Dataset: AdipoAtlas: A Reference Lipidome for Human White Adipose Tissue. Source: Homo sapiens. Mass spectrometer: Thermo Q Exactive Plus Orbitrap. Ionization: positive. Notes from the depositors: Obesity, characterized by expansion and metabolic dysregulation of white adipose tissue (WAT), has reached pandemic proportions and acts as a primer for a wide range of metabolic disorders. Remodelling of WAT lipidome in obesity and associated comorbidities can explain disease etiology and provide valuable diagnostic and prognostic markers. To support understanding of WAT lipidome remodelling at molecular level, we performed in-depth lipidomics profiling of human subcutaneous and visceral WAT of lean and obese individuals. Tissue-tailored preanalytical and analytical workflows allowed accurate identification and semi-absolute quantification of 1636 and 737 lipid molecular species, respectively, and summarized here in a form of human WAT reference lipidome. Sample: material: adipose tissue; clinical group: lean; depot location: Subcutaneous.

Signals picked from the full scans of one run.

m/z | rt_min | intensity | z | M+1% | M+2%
379.095 | 6.75 | 5.8e5 | 1 | 18 | -
207.123 | 6.75 | 5.6e5 | - | - | -
772.549 | 6.75 | 5.2e5 | 1 | 37 | -
324.699 | 6.75 | 4.7e5 | 2 | 31 | -
799.521 | 6.75 | 4.1e5 | - | - | -
373.078 | 6.75 | 3.3e5 | - | - | -
802.596 | 6.75 | 2.8e5 | 1 | 42 | -
351.096 | 6.75 | 2.8e5 | - | - | -
706.573 | 6.76 | 4.6e5 | 1 | 46 | -
487.299 | 6.76 | 4.4e5 | 2 | 70 | -
843.547 | 6.76 | 3.4e5 | - | - | -
679.510 | 6.76 | 6.1e5 | 1 | 21 | -
354.715 | 6.76 | 4.8e5 | 2 | 30 | -
202.000 | 6.76 | 3.2e5 | - | - | -
496.304 | 6.77 | 2.3e6 | 2 | 47 | -
214.084 | 6.77 | 4.9e5 | - | - | -
678.507 | 6.79 | 1.4e6 | - | - | -
692.559 | 6.79 | 1.4e6 | 1 | 40 | 10
177.981 | 6.79 | 6.6e5 | - | - | -
714.541 | 6.79 | 3.0e5 | - | - | -
700.488 | 6.79 | 2.7e5 | 1 | 50 | -
518.819 | 6.80 | 2.0e6 | - | - | -
776.580 | 6.80 | 5.5e5 | 1 | 56 | -
497.307 | 6.80 | 4.6e5 | - | - | -
156.042 | 6.80 | 2.8e5 | - | - | -
214.085 | 6.81 | 4.4e5 | - | - | -
620.367 | 6.81 | 2.5e5 | 2 | 74 | -
186.995 | 6.82 | 2.3e6 | - | - | -
211.012 | 6.83 | 1.3e6 | - | - | -
519.320 | 6.83 | 6.9e5 | - | - | -
774.564 | 6.83 | 6.8e5 | 1 | 46 | -
521.297 | 6.83 | 3.4e5 | - | - | -
280.954 | 6.83 | 9.6e5 | 1 | 8 | 40
396.726 | 6.83 | 2.8e5 | - | - | -
262.982 | 6.84 | 1.9e6 | 1 | 8 | -
785.505 | 6.84 | 1.0e6 | 2 | 83 | -
193.986 | 6.84 | 4.3e5 | - | - | -
362.957 | 6.85 | 4.0e5 | - | - | -
568.711 | 6.85 | 3.6e5 | - | - | -
200.023 | 6.85 | 2.6e5 | - | - | -
239.978 | 6.85 | 2.5e5 | - | - | -
199.039 | 6.87 | 2.0e6 | - | - | -
183.062 | 6.87 | 7.8e5 | - | - | -
344.985 | 6.87 | 6.7e5 | - | - | -
520.795 | 6.88 | 6.0e5 | 1 | 20 | -
786.509 | 6.89 | 4.4e5 | - | - | -
247.004 | 6.89 | 3.2e5 | - | - | -
176.983 | 6.89 | 3.0e5 | - | - | -
175.985 | 6.89 | 1.7e6 | - | - | -
158.973 | 6.89 | 9.4e5 | - | - | -
158.978 | 6.89 | 3.1e5 | - | - | -
159.970 | 6.90 | 2.4e6 | - | - | -
198.989 | 6.90 | 7.5e5 | - | - | -
198.951 | 6.90 | 4.1e5 | - | - | -
161.968 | 6.90 | 3.8e5 | - | - | -
523.273 | 6.90 | 3.5e5 | 2 | 46 | -
159.030 | 6.90 | 3.4e5 | - | - | -
530.016 | 6.91 | 3.4e5 | - | - | -
158.154 | 6.92 | 7.8e5 | - | - | -
180.978 | 6.93 | 2.9e6 | - | - | -
453.293 | 6.94 | 3.1e5 | 2 | 60 | -
157.084 | 6.94 | 2.8e5 | - | - | -
529.682 | 6.95 | 4.6e5 | - | - | -
217.050 | 6.95 | 4.1e5 | - | - | -
511.328 | 6.96 | 5.3e5 | 2 | 57 | -
222.005 | 6.97 | 1.2e6 | 1 | 9 | -
559.701 | 6.97 | 4.9e5 | - | - | -
182.032 | 6.97 | 4.1e5 | - | - | -
223.096 | 6.97 | 3.4e5 | - | - | -
176.023 | 6.99 | 8.1e5 | - | - | -
201.072 | 7.00 | 3.1e5 | - | - | -
398.202 | 7.01 | 2.5e5 | 1 | 24 | -
559.367 | 7.02 | 9.2e5 | 1 | 10 | -
474.291 | 7.03 | 6.9e5 | 2 | 54 | -
830.033 | 7.03 | 6.3e5 | - | - | -
179.035 | 7.04 | 2.6e5 | - | - | -
553.701 | 7.05 | 3.5e5 | 3 | 70 | -
821.534 | 7.07 | 4.0e5 | 1 | 36 | -
553.338 | 7.09 | 5.8e5 | 2 | 64 | -
162.969 | 7.09 | 5.7e5 | - | - | -
545.286 | 7.09 | 4.1e5 | - | - | -
822.036 | 7.09 | 2.6e5 | 2 | 55 | -
542.808 | 7.10 | 5.9e5 | 2 | 54 | -
166.084 | 7.10 | 2.9e5 | - | - | -
184.145 | 7.11 | 6.5e5 | - | - | -
297.991 | 7.12 | 3.0e5 | - | - | -
474.255 | 7.13 | 4.1e5 | 1 | 27 | -
583.052 | 7.14 | 3.5e5 | - | - | -
214.085 | 7.17 | 5.1e5 | - | - | -
170.129 | 7.17 | 4.4e5 | - | - | -
158.973 | 7.18 | 8.8e5 | - | - | -
509.312 | 7.18 | 3.4e5 | 2 | 46 | -
346.712 | 7.18 | 3.0e5 | 2 | 53 | -
357.092 | 7.19 | 5.7e5 | - | - | -
335.110 | 7.20 | 2.2e6 | 1 | 14 | 7
335.102 | 7.20 | 8.5e5 | 1 | 15 | 19
808.020 | 7.20 | 7.8e5 | - | - | -
376.729 | 7.20 | 4.6e5 | 2 | 29 | -
583.386 | 7.20 | 4.4e5 | 3 | 55 | -
678.471 | 7.21 | 2.8e5 | 1 | 36 | -
544.692 | 7.21 | 7.6e5 | - | - | -
214.095 | 7.21 | 4.3e5 | - | - | -
159.970 | 7.22 | 2.2e6 | - | - | -
531.817 | 7.22 | 3.0e5 | - | - | -
165.051 | 7.23 | 2.2e6 | 1 | 7 | -
189.073 | 7.23 | 2.6e5 | - | - | -
807.518 | 7.24 | 8.5e5 | 1 | 47 | -
403.157 | 7.25 | 3.0e5 | - | - | -
676.455 | 7.25 | 2.7e5 | 1 | 55 | -
233.915 | 7.25 | 2.7e5 | - | - | -
235.913 | 7.25 | 2.6e5 | - | - | -
544.357 | 7.26 | 6.8e5 | - | - | -
166.052 | 7.26 | 3.0e5 | - | - | -
541.835 | 7.26 | 2.5e5 | 2 | 54 | -
545.026 | 7.27 | 3.6e5 | - | - | -
398.202 | 7.27 | 4.4e5 | 1 | 23 | -
433.296 | 7.28 | 3.6e5 | 2 | 45 | -
541.333 | 7.29 | 9.2e5 | - | - | -
214.096 | 7.29 | 3.5e5 | - | - | -
418.739 | 7.30 | 2.7e5 | - | - | -
177.055 | 7.31 | 6.0e5 | - | - | -
650.439 | 7.34 | 1.0e6 | 1 | 34 | 12
851.544 | 7.34 | 5.9e5 | 2 | 83 | -
837.682 | 7.35 | 2.2e6 | 1 | 53 | 12
427.327 | 7.35 | 9.4e5 | 2 | 55 | -
475.306 | 7.35 | 3.9e5 | 2 | 41 | -
853.656 | 7.37 | 3.9e5 | 1 | 53 | -
787.669 | 7.38 | 1.4e6 | 1 | 57 | -
573.708 | 7.38 | 1.1e6 | 3 | 84 | -
171.149 | 7.38 | 5.8e5 | - | - | -
568.711 | 7.39 | 2.8e5 | - | - | -
533.341 | 7.40 | 3.1e5 | 2 | 56 | -
204.134 | 7.40 | 2.8e5 | - | - | -
803.700 | 7.41 | 8.1e5 | - | - | -
568.376 | 7.41 | 3.6e5 | - | - | -
759.637 | 7.41 | 3.3e5 | 1 | 47 | -
553.830 | 7.41 | 2.7e5 | - | - | -
496.806 | 7.42 | 4.8e5 | 2 | 33 | -
588.383 | 7.44 | 8.6e5 | - | - | -
414.319 | 7.44 | 3.6e5 | 2 | 44 | -
540.499 | 7.45 | 2.6e5 | - | - | -
214.085 | 7.46 | 5.7e5 | - | - | -
790.687 | 7.47 | 2.2e6 | 1 | 26 | 6
839.700 | 7.47 | 5.3e5 | 1 | 66 | -
804.703 | 7.47 | 4.0e5 | - | - | -
597.727 | 7.47 | 3.2e5 | - | - | -
827.640 | 7.47 | 2.9e5 | - | - | -
817.716 | 7.47 | 1.0e6 | 1 | 59 | 16
731.606 | 7.47 | 5.5e5 | 1 | 42 | -
564.821 | 7.47 | 4.3e5 | 1 | 22 | -
442.228 | 7.47 | 3.5e5 | 1 | 25 | -
563.848 | 7.48 | 3.1e5 | - | - | -
184.073 | 7.49 | 3.0e5 | - | - | -
538.483 | 7.50 | 2.5e5 | 1 | 47 | -
833.650 | 7.51 | 2.5e6 | 1 | 57 | -
851.640 | 7.51 | 1.1e6 | 1 | 39 | -
755.603 | 7.51 | 6.9e5 | 1 | 52 | -
829.531 | 7.51 | 5.8e5 | 2 | 86 | -
849.624 | 7.51 | 4.7e5 | 1 | 47 | -
825.684 | 7.51 | 4.4e5 | 1 | 52 | -
763.660 | 7.51 | 4.1e5 | - | - | -
836.167 | 7.51 | 3.2e5 | - | - | -
214.095 | 7.52 | 3.6e5 | - | - | -
425.311 | 7.53 | 1.3e6 | 2 | 52 | -
598.061 | 7.53 | 3.5e5 | - | - | -
559.701 | 7.53 | 3.1e5 | - | - | -
575.351 | 7.53 | 2.8e5 | 2 | 69 | -
181.028 | 7.55 | 3.1e6 | - | - | -
200.997 | 7.56 | 2.6e6 | - | - | -
559.032 | 7.56 | 8.7e5 | 1 | 16 | -
797.653 | 7.56 | 5.5e5 | - | - | -
719.606 | 7.56 | 5.3e5 | 1 | 37 | 12
813.723 | 7.56 | 3.0e5 | - | - | -
911.652 | 7.56 | 2.8e5 | - | - | -
830.535 | 7.56 | 2.6e5 | 2 | 54 | -
821.650 | 7.58 | 4.7e5 | - | - | -
435.306 | 7.59 | 6.5e5 | 2 | 43 | -
418.330 | 7.59 | 4.5e5 | - | - | -
832.656 | 7.59 | 4.4e5 | - | - | -
778.610 | 7.59 | 2.9e5 | - | - | -
200.997 | 7.60 | 2.5e6 | - | - | -
841.715 | 7.60 | 6.5e5 | 1 | 67 | -
827.699 | 7.61 | 2.1e6 | 1 | 55 | -
372.272 | 7.61 | 7.5e5 | 2 | 37 | -
833.158 | 7.61 | 5.1e5 | - | - | -
589.052 | 7.61 | 3.8e5 | - | - | -
743.546 | 7.61 | 3.5e5 | 1 | 42 | -
819.143 | 7.61 | 2.9e5 | - | - | -
419.311 | 7.61 | 2.8e5 | - | - | -
727.572 | 7.62 | 3.0e6 | 1 | 42 | 8
807.634 | 7.62 | 1.2e6 | 1 | 52 | -
822.653 | 7.62 | 2.8e5 | - | - | -
455.309 | 7.62 | 2.5e5 | 2 | 56 | -
203.419 | 7.62 | 2.5e5 | - | - | -
200.997 | 7.63 | 2.6e6 | - | - | -
783.637 | 7.63 | 1.7e6 | 1 | 51 | -
392.785 | 7.63 | 3.4e5 | 2 | 46 | -
412.805 | 7.63 | 3.1e5 | - | - | -
779.112 | 7.63 | 3.1e5 | - | - | -
588.717 | 7.64 | 7.6e5 | - | - | -
